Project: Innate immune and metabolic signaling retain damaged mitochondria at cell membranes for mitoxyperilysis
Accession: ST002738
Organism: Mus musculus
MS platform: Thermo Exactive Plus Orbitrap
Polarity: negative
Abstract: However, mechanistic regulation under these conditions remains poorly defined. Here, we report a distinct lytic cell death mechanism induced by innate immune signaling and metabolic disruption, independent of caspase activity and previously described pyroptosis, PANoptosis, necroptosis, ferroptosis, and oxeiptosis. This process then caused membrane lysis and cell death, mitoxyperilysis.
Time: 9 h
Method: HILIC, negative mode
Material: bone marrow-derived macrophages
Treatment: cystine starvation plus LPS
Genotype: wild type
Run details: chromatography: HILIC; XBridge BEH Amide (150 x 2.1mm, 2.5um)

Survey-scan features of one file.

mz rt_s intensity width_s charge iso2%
298.943 129 2.0e7 10 1 4
188.986 134 1.4e6 13 1 3
187.007 137 1.3e7 13 1 4
172.991 139 2.6e6 15 1 3
293.179 139 2.4e6 10 1 3
265.147 142 7.0e6 10 1 4
168.989 144 6.0e6 12 1 -
212.979 144 2.0e6 10 1 1
465.304 147 3.8e6 10 1 4
213.964 147 1.3e6 15 1 7
200.999 149 2.3e6 13 1 36
126.905 149 1.6e6 20 - -
165.023 154 8.8e6 15 1 4
141.017 169 1.1e6 50 1 1
325.184 177 2.7e6 20 1 4
311.168 180 4.2e6 15 1 4
112.986 185 2.5e6 12 1 -
297.153 185 1.8e6 17 1 3
307.097 194 1.2e8 22 1 2
110.976 204 1.5e7 27 1 5
250.144 204 5.0e6 10 1 -
233.154 226 3.6e6 7 1 -
205.160 234 3.9e6 7 1 -
211.134 234 2.7e6 10 1 -
239.059 244 3.0e6 10 1 9
223.028 244 1.4e6 10 1 8
239.129 251 1.9e6 10 1 -
165.056 269 7.1e6 12 1 -
61.988 276 1.3e8 32 1 1
146.966 276 2.7e6 44 - -
283.110 278 1.8e6 7 1 -
207.012 281 1.2e6 7 - -
171.012 283 5.0e6 10 1 3
188.039 283 3.2e6 10 1 3
165.041 283 1.2e6 15 1 -
167.038 286 1.4e6 12 1 3
473.218 288 2.9e6 10 1 4
152.986 291 1.6e6 15 1 4
283.264 296 1.9e7 17 1 1
388.252 296 2.1e6 10 1 4
